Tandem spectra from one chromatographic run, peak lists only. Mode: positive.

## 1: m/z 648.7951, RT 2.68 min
dominant	233.0676, 443.1461, 286.1426
intermediate	503.0572, 186.0783, 470.2345, 487.2268, 637.7918, 472.0985, 648.7979, 540.1102, 258.1445, 138.0550, 549.2495, 638.7560, 329.1458, 383.1848, 425.0291, 372.0639, 518.1086, 552.0436, 155.0817, 265.1540, 377.9110, 469.2049, 225.0836, 447.0226, 131.0823

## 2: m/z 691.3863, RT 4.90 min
dominant	357.1880, 211.1320, 358.1911
intermediate	612.1153, 119.0412, 681.8661, 353.2769, 359.1973, 359.1257, 626.9982, 173.0090, 474.8660, 285.1722, 299.1289, 557.2297, 290.9481, 469.3246, 225.0743, 226.0954, 211.0015, 221.1195, 545.1890, 625.0287, 258.0802, 270.0346, 399.1095, 427.1662, 525.0809

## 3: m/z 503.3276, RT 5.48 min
dominant	244.1703, 260.1651, 245.1760, 261.1678
intermediate	155.0076, 245.2078, 130.0852, 347.0065, 213.1124, 207.9066, 159.0737, 187.0713, 356.9338, 180.2105, 144.0419, 191.7742, 254.7990, 227.1733, 260.2121, 286.9313, 163.0691, 274.9077, 189.8877, 222.0551, 387.0080, 80.9460, 176.0611, 246.1727

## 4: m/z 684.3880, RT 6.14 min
dominant	270.1847, 271.1884
intermediate	268.1699, 437.1953, 438.1915
minor	268.1304, 269.1734, 119.0370, 165.9090, 272.2493, 260.9369, 137.0641, 328.9473, 269.9008, 584.2357, 248.1662, 274.2650, 134.0208, 430.9879, 242.2520, 270.1479, 197.0343, 175.0284, 208.0754, 551.1843, 136.0837, 162.0525, 252.0928

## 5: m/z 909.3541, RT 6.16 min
dominant	437.1900, 438.1973, 495.1658
intermediate	491.1309, 496.1560, 617.3098, 185.0155, 492.7348, 626.2816, 115.9599, 831.0443, 493.3376, 779.0546, 439.1995, 489.2419, 605.8166, 783.7611, 120.0780, 605.5622, 438.4641, 492.1349, 371.2162, 679.9363, 339.1191, 581.2692, 499.1585, 696.8762, 430.9872

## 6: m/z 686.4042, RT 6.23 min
dominant	272.2011, 270.1858, 273.2049
intermediate	271.1873, 274.2083, 437.1969, 270.2249, 122.9401
minor	135.1580, 119.0806, 502.0242, 272.2808, 439.2194, 446.9982, 586.1749, 116.9621, 355.8720, 282.9218, 388.9112, 244.0907, 469.9250, 524.0493, 663.3968, 468.0395, 511.1693, 586.2759, 184.0765, 521.0320

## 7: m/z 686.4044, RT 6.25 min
dominant	272.1999, 270.1855, 273.2042
intermediate	271.1884, 104.1059, 270.2407, 156.9145
minor	343.1290, 517.9864, 161.8603, 202.9858, 272.2672, 481.2733, 264.2646, 501.9922, 259.9201, 269.0232, 296.1185, 371.1940, 159.0678, 551.8428, 419.8851, 248.9278, 269.1765, 460.8545, 274.1269, 282.0493, 332.9470

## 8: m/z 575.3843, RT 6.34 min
dominant	288.1935, 289.2024
intermediate	371.0068, 389.1658, 164.9326, 110.9760, 187.0360, 135.0009, 162.0477, 437.1927, 106.0541, 251.1063, 98.9804, 247.2030, 252.7912, 290.2035, 295.1857, 301.2031, 156.9565, 301.0582, 160.0699, 441.1877, 246.8968, 346.8474, 438.1908, 246.8562, 269.9796, 329.1101

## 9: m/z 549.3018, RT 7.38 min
dominant	379.1698, 233.1147
intermediate	104.9942, 291.2404, 380.1768, 217.1211, 381.1797, 104.1019, 488.3115, 133.0860, 152.0274, 549.3073, 215.0999, 275.1153, 147.0130, 173.0120, 294.3152, 341.3115, 487.2782, 205.1412, 377.1773, 234.0861, 391.3765, 496.3344, 236.1252, 171.1137, 231.1060, 391.1720

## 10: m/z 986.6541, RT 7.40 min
dominant	482.3260, 483.3285, 341.3023
intermediate	464.3108, 465.3076, 342.3578, 364.1505, 382.2595, 216.0650, 310.3109, 607.2869, 527.3302, 449.3754, 472.2457, 558.2639, 214.1059, 324.3705, 198.0460, 889.1082, 391.1721, 504.3022, 571.2784, 725.1336, 342.3148, 385.7302, 541.3309, 546.3423, 159.0905

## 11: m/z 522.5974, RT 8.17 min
dominant	522.5963
intermediate	162.9826, 194.0877, 95.0837, 419.1806, 107.9642, 147.1141, 140.0733, 204.0577, 197.0846, 296.0841, 508.5559, 94.0457, 184.0734, 375.2992, 405.2131, 213.2194, 518.4885, 151.0093, 322.3188, 441.3039, 164.9195, 323.1648, 519.3987, 211.0798, 422.3734, 449.3286, 513.4764

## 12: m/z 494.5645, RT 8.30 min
dominant	494.5653, 363.1684, 307.1107, 251.0449
intermediate	364.1775, 308.1175, 271.3200, 419.2320, 104.1119, 256.2635, 320.1487, 293.2281, 239.2233, 396.7902, 120.9838, 147.1117, 159.0778, 386.2297, 121.0626, 441.2110, 95.0837, 329.9287, 184.0761, 242.2799, 334.3303, 368.3842, 442.2125, 180.9020

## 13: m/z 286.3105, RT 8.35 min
dominant	175.0627, 186.0547, 147.0686, 146.0585
intermediate	188.0677, 202.0852, 130.0629, 146.0427, 163.0815, 163.1018, 176.0634, 158.0589, 227.0710, 187.0562, 212.0743, 65.9980, 154.0658, 269.1044, 118.0608, 175.0362, 86.0863, 182.0829, 205.1096, 129.0554, 185.0914, 131.0708, 101.9389, 172.0717

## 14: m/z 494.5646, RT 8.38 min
dominant	494.5644, 363.1712, 251.0469
intermediate	307.1058, 252.0505, 177.1225, 89.0607, 133.0857, 213.2395, 265.2603, 242.2793, 308.1151, 217.0093, 244.9851, 270.3166, 331.2366, 184.0815, 183.0605, 124.0774, 283.1696, 169.0937, 235.0537, 407.3682, 364.1752, 194.0681, 304.1417, 491.3591, 134.0874

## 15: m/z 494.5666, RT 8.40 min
dominant	494.5661, 363.1669, 307.1071
intermediate	251.0487, 89.0590, 353.2762, 371.2132, 85.1040, 219.1674, 277.1633, 134.0900, 322.3454, 242.2882, 270.3029, 491.4086, 140.0687, 419.2378, 133.0859, 141.0869, 151.0192, 223.1078, 340.2556, 467.3252, 283.1823, 149.0202, 286.3085, 214.1262, 303.6815

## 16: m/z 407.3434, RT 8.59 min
dominant	407.3423, 184.0733
intermediate	264.2679, 124.9993
minor	292.3102, 86.0939, 183.9604, 262.2531, 266.2722, 270.2475, 302.3218, 391.3324, 153.1226, 328.6774, 93.0288, 100.0691, 386.3396, 405.3356, 245.2254, 226.9816, 404.3138, 251.1788, 265.2741, 108.0470, 245.0356, 227.1284, 284.1400, 182.0907

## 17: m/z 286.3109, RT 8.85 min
dominant	175.0637, 188.0723, 176.0694, 147.0668, 186.0538, 146.0590, 189.0771
intermediate	158.0570, 169.8938, 119.0718, 203.1169, 284.3208, 118.0653, 47.0461, 230.1158, 214.0622, 271.0911, 148.0875, 170.0560, 202.0869, 176.0900, 201.1069, 143.0789, 174.8655, 174.0489, 84.0422, 207.0589, 264.1290

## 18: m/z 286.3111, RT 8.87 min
dominant	175.0630, 146.0597, 147.0664, 186.0571, 188.0710
intermediate	189.0767, 202.0863, 186.0965, 130.0619, 133.0546, 150.1655, 174.0506, 143.0820, 174.1067, 184.0790, 176.0680, 118.0696, 174.8261, 203.0879, 161.0446, 69.8793, 135.1810
minor	178.0634, 190.0877, 128.0662, 187.0629, 198.0880, 108.0677

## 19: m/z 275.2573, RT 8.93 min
dominant	175.0626, 147.0665
intermediate	176.0672, 188.0687, 148.0744, 174.0522, 146.0592, 189.0769, 122.0618, 217.1089, 256.2600, 105.0592, 124.0110, 219.1581, 186.0770, 118.0643, 93.0554, 202.0876, 205.0952, 130.0758, 204.0972, 230.2481, 119.0672, 129.0644, 273.2010, 147.1019, 163.0636, 233.0618

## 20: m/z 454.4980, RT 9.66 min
dominant	454.4980, 254.2862, 452.5166, 298.2762, 226.2545
intermediate	308.3273, 436.4838, 210.0758, 439.1724, 258.1411, 323.1146, 256.2729, 240.2662, 309.3398, 377.2540, 259.2953, 100.1107, 267.1254, 329.2343, 410.3389, 319.7040, 107.0881, 372.0328, 437.4873, 282.3162, 230.2400, 364.1498, 378.3667

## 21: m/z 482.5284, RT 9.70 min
dominant	482.5327, 480.5450, 465.5196, 226.2514, 254.2880, 179.1232
intermediate	464.5135, 212.2367, 269.2287, 85.1025, 267.2752, 149.1343, 258.2748, 311.3502, 242.2815, 451.2185, 292.2691, 425.3570, 135.9679, 296.3272, 286.3219, 362.2939, 385.2968, 343.1511, 403.2350, 441.3209, 166.0678, 282.3152

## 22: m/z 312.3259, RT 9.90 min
dominant	312.3247, 188.0707, 175.0639, 174.0555
intermediate	146.0562, 216.1028, 97.0673, 100.0750, 187.0684, 242.1469, 258.1381, 130.0669, 200.1972, 125.9981, 134.0692, 148.0898, 225.1283, 230.1483, 284.3039, 116.1078, 198.0933, 189.0777, 150.0508, 274.1762, 183.0903, 215.1016, 213.0773, 147.0635

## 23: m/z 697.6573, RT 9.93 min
dominant	360.3233, 361.3259, 184.0720
intermediate	362.3233, 523.4662, 237.1035, 208.0640, 649.9577, 125.1316, 362.4081, 412.3630, 288.8568, 353.3072, 107.0820, 247.2339, 568.3596, 118.1127, 360.4043, 361.1406, 363.3311, 288.1909, 139.1502, 325.9940
minor	311.2659, 695.6263, 283.1687, 283.2657, 299.1878

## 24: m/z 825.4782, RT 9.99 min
dominant	184.0724, 305.9805, 825.4850
intermediate	104.1097, 206.0563, 307.9822, 823.5677, 303.9835, 649.4768, 180.1485, 530.2267, 623.2604, 288.2013, 295.7621, 642.5937, 120.9661, 306.9889, 621.4900, 687.6309, 726.5614, 822.0089, 108.8976, 204.1368, 277.0997, 182.0183, 220.9154, 698.2726, 200.9513

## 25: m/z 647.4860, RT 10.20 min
dominant	647.4854
intermediate	645.4704, 335.2164, 83.0847, 522.5939, 217.1593, 333.2062, 333.2377, 644.6031, 141.0917, 99.0793, 306.2332, 328.1552, 533.4147, 139.1434, 177.0463, 377.3282, 369.2744, 361.3301, 184.0750, 236.2324, 493.5443, 126.0251, 377.2472, 149.1296, 645.5876, 90.9905, 260.1609

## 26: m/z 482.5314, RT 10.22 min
dominant	482.5316, 480.5509, 254.2827, 464.5191, 465.5280
intermediate	282.3191, 255.2962, 227.2546, 258.2798, 287.0867, 283.8357, 286.3140, 320.1461, 281.2895, 85.0972, 101.0580, 338.3707, 141.0494, 280.3035, 467.1888, 336.3662, 152.1037, 478.1138, 209.0694, 380.8585, 259.2863, 441.3099, 465.0859

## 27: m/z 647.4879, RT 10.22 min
dominant	647.4863, 335.2200, 645.4621, 139.0967
intermediate	180.1451, 354.2879, 205.9425, 261.2172, 341.2325, 355.2802, 313.2714, 392.2430, 336.2204, 109.1057, 326.9648, 645.5406, 172.1037, 197.0852, 477.2623, 627.4391, 149.1298, 341.9085, 369.2825, 522.5854, 391.2436, 565.5545, 630.5350, 249.1293

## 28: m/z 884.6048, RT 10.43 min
dominant	884.6074
intermediate	184.0723, 463.1015, 401.2293, 233.0377, 158.9624, 117.0909, 812.5745, 179.1364, 738.6630, 288.9818, 282.8409, 164.0069, 260.1764, 505.1367, 195.0054, 420.7570, 556.6204, 807.3774, 496.8255, 501.1504, 697.1657, 792.4732, 721.5612, 865.3102, 653.2100, 741.4912, 739.4681

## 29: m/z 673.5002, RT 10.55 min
dominant	673.4985
intermediate	616.5059, 335.2234, 106.9689, 168.0307, 124.0820, 583.5586, 290.1726, 332.1893, 127.0737, 328.0107, 354.8147, 437.2046, 137.0571, 375.2146, 125.0760, 270.9797, 119.0872, 373.0806, 178.1136, 267.0574, 313.2788, 391.2412, 227.0203, 240.2390, 389.2281, 671.4222, 141.0750

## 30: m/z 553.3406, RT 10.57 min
dominant	497.2769, 498.2807, 550.6217, 551.6287
intermediate	441.2182, 282.3145, 442.2294, 293.1768, 520.5828, 508.6990, 415.3172, 301.3093, 309.1230, 236.0515, 533.5510, 149.0613, 270.3146, 299.1428, 178.9049, 480.5055, 176.0607, 417.3143, 497.3641, 441.2994, 447.2070, 279.2849, 204.9729, 312.1676

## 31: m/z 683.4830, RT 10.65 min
dominant	615.4952
intermediate	616.5043, 495.2853, 552.3521, 617.5118, 430.1262, 619.5258, 446.2834, 95.0877, 144.1110, 227.1282, 336.1504, 469.3213, 523.1797, 166.0986, 511.4653, 301.2201, 627.5372, 367.2523, 647.4926, 539.2422, 153.1594, 478.3649, 281.2988, 381.2224, 545.3991, 551.3182, 608.3502

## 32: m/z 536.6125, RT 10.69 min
dominant	282.2800, 536.6153, 283.2815, 299.3082
intermediate	281.2983, 300.3089, 91.0553, 284.2935, 521.5581, 293.2773, 329.1365, 228.9092, 190.0227, 203.0604, 124.0849, 492.5616, 124.9363, 283.3193, 295.8942, 491.4594, 256.2614, 470.3359, 210.2153, 338.3275, 125.0966, 264.2654, 269.2854, 296.1712

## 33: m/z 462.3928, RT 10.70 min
dominant	364.3644, 158.9683, 170.9975, 251.0852, 459.4112, 242.2949, 359.0489, 294.1699, 421.3344, 417.3615, 135.0406, 205.1221, 302.1433, 353.2082, 208.0450, 212.0929, 162.0483, 225.1384, 442.4386, 337.1329, 459.4794, 245.7964, 340.1582, 374.3544, 420.3476, 459.3303, 191.7694, 357.9499

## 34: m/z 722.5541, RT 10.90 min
dominant	722.5534, 666.4839, 542.4907, 543.4931
intermediate	667.4794, 184.0770, 720.6229, 653.4780, 443.3112, 70.0889, 195.0029, 257.3055, 437.0886, 177.1124, 97.0987, 157.1035, 329.1749, 227.1973, 95.0819, 151.0657, 600.4969, 147.0010, 275.1865, 719.8120, 148.9985, 720.5269, 107.0842, 191.1251

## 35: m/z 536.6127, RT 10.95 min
dominant	282.2787, 536.6081, 283.2835, 299.3070, 534.5625, 493.5505, 327.3314, 492.5511, 371.1604
intermediate	282.3439, 260.1708, 407.1533, 480.3983, 284.3364, 383.1935, 256.2642, 284.2982, 175.1157, 282.9488, 300.3002, 305.1284, 168.0285, 264.2582, 175.0736, 347.8036, 467.4224, 530.5222, 466.3469

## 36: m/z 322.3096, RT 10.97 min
dominant	322.3081
intermediate	320.1736, 110.0601, 168.0352, 97.0536, 111.0654, 266.1995, 177.0136, 238.1107, 115.9660, 201.0778, 122.0967, 207.0551, 279.1645, 140.1057, 222.1191, 175.0619, 242.1397, 215.1066, 283.2044, 223.0919, 264.1278, 206.8949
minor	225.1185, 208.1664

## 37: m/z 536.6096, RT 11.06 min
dominant	536.6106, 282.2784, 534.5583
intermediate	283.2855, 133.0878, 284.3266, 492.5453, 152.0857, 373.1756, 106.9522, 113.0605, 533.4307, 254.2835, 281.2983, 269.2963, 182.8452, 282.3102, 366.3640, 212.2360, 282.8269, 285.2827, 499.6108, 181.1022, 284.2879, 422.3927, 534.5940, 352.3654, 376.6512

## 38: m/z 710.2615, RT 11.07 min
dominant	667.2353, 669.2342, 668.2417, 670.2363
intermediate	260.1634, 708.2599, 641.5067, 477.1557, 653.2063, 87.0479, 571.4675, 651.1998, 671.2199, 241.2500, 642.5025, 258.1534, 710.2673, 164.0065, 268.9670, 296.2100, 259.1508, 707.4673, 116.0625, 687.2535, 433.1230, 644.5314, 312.2935, 211.0446

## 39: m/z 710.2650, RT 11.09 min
dominant	667.2343, 669.2321, 668.2392, 653.2109, 670.2378
intermediate	260.1555, 708.2587, 685.2495, 671.2197, 710.2618, 707.5287, 216.1380, 611.1796, 523.4708, 164.0084, 641.5097, 654.1936, 232.1315, 479.4132, 583.2228, 592.5490, 233.0653, 611.2240, 643.5223, 652.2966, 592.5877, 689.2426, 176.0768

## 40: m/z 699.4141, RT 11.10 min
dominant	184.0723, 697.4831, 699.4205, 631.4930
intermediate	177.1096, 115.0735, 287.2747, 164.0096, 166.0807, 639.4498, 107.0389, 124.9961, 179.1392, 200.1271, 264.2785, 232.1285, 632.4956, 467.3639, 613.3516, 367.3170, 436.3780, 643.5220, 150.9923, 184.0034, 355.0733, 628.5186, 512.2883, 517.4800

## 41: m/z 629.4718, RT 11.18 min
dominant	629.4709
intermediate	296.9457, 571.4707, 117.0346, 369.4024, 397.2285, 301.1429
minor	319.2164, 592.3917, 626.8029, 253.9227, 305.1508, 151.1188, 351.2652, 155.1084, 175.1462, 317.2153, 423.3816, 595.5359, 291.1883, 323.1601, 324.0291, 537.2845, 373.2352, 417.2442, 574.4065, 370.3582, 590.4435

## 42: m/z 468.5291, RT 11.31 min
dominant	466.5348
intermediate	468.5354, 466.3674, 242.2844
minor	204.1515, 243.2835, 353.2140, 176.0609, 198.1018, 270.3126, 271.9361, 113.0650, 184.1382, 132.1062, 184.2083, 214.2475, 163.0029, 235.0542, 162.0491, 240.2668, 338.4173, 128.0616, 120.0499, 418.2371, 174.9391, 228.9803, 424.1730, 302.2144

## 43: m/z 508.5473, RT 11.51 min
dominant	508.5471
intermediate	256.2635, 256.3002, 284.2961
minor	308.3245, 237.2444, 270.3228, 469.3716, 164.8099, 236.2534, 427.8492, 271.3235, 282.3206, 285.3003, 253.1388, 259.0268, 368.3622, 250.2783, 298.3187, 107.1253, 257.2989, 404.2216, 161.0168, 238.2559, 308.9103, 506.5320, 254.2835, 286.3018

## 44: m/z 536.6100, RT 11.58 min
dominant	536.6115, 282.2794, 282.3157, 299.3038, 254.2806, 242.2800
intermediate	468.4560, 460.0911, 63.9868, 256.2605, 262.2591, 493.5489, 97.1006, 170.0285, 177.0091, 495.4312, 176.0741, 280.2762, 465.3934, 534.4153, 234.0283, 310.3094, 382.3914, 412.4036, 230.9790, 283.2880, 347.1433, 520.3327

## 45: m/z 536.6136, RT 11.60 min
dominant	536.6144, 282.2789, 281.2962, 282.3241
intermediate	254.2505, 231.0972, 341.0302, 493.5522, 382.3143, 262.2567, 534.5746, 256.2672, 218.1418, 104.0108, 282.0565, 242.8098, 263.2565, 357.0242, 209.1267, 238.2532, 216.9251, 136.0516, 182.9616, 155.0052, 162.0706, 160.0323, 270.3175, 299.2992

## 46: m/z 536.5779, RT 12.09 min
dominant	536.5753
intermediate	283.2772, 282.2800, 264.2757, 534.5536, 492.5463, 176.0683, 213.1290, 413.3415, 424.4093, 271.8239, 226.2506, 518.5552, 318.7801, 268.2946, 382.3722, 207.0011, 274.1229, 338.3542, 481.2415, 137.9846, 158.9619, 257.9873, 271.3203, 283.3191, 285.0108, 284.2026, 265.2731

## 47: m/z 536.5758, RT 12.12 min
dominant	536.5807, 282.2757
intermediate	284.2923, 264.2715, 336.3624, 282.3236, 283.2701, 268.2993, 104.0083, 534.5951, 173.1003, 254.2880, 382.4525, 230.0096, 118.9695, 138.1037, 166.9959, 438.4637, 147.0112, 266.1998, 281.2932, 162.0496, 477.0078, 163.1370, 270.3135, 283.3219, 336.2768, 253.1254

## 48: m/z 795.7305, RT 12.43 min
dominant	260.1637, 261.1653
intermediate	560.5101, 791.4827, 482.3625, 286.1807, 124.0816, 498.9043, 499.1086, 226.9716, 659.5947, 101.0654, 85.0729, 258.1369, 184.0763, 363.3035, 216.9269, 391.8548, 497.8215, 727.5735, 181.0245, 300.1917, 536.4557, 683.4854, 184.8869, 465.2030, 668.5008, 591.5745

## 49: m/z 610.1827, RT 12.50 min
dominant	355.0679, 285.0077, 299.0645, 221.0828, 300.0577, 239.0936, 356.0714, 222.0891, 149.0440, 357.0704, 282.0555, 281.0507, 286.0063, 401.9823
intermediate	167.0563, 240.1018, 344.9698, 359.0270, 275.1641, 608.5595, 399.7172, 284.2631, 355.1376, 415.0403, 95.0216, 446.0514, 148.0605, 207.0384

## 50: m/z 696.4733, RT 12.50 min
dominant	560.4988, 561.5010, 311.2997
intermediate	562.5064, 560.5991, 135.0004, 164.0168, 227.9853, 594.4556, 285.8203, 631.4808, 561.5920, 639.5035, 438.0063, 294.9355, 680.4080, 693.4903, 304.2561, 309.2800, 361.2344, 502.5035, 507.2380, 560.4155, 629.5441, 190.0076, 371.2162, 156.0136, 190.0268

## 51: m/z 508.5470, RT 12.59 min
dominant	508.5451
intermediate	256.2606
minor	284.3007, 492.5541, 283.1316, 256.2950, 271.2739, 291.1550, 302.7913, 273.0250, 282.3121, 381.3264, 452.4938, 257.2729, 495.4082, 148.0485, 212.2305, 125.1286, 199.2222, 490.4079, 285.3055, 298.3154, 341.3633, 383.3281, 457.9991, 464.5074, 478.4987, 268.2994

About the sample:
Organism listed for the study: Homo sapiens
Mass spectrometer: maXis
Preparation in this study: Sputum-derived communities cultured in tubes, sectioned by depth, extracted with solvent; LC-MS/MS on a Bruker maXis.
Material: sputum culture section
Treatment: untreated
Project: 3D WinCF Tubes
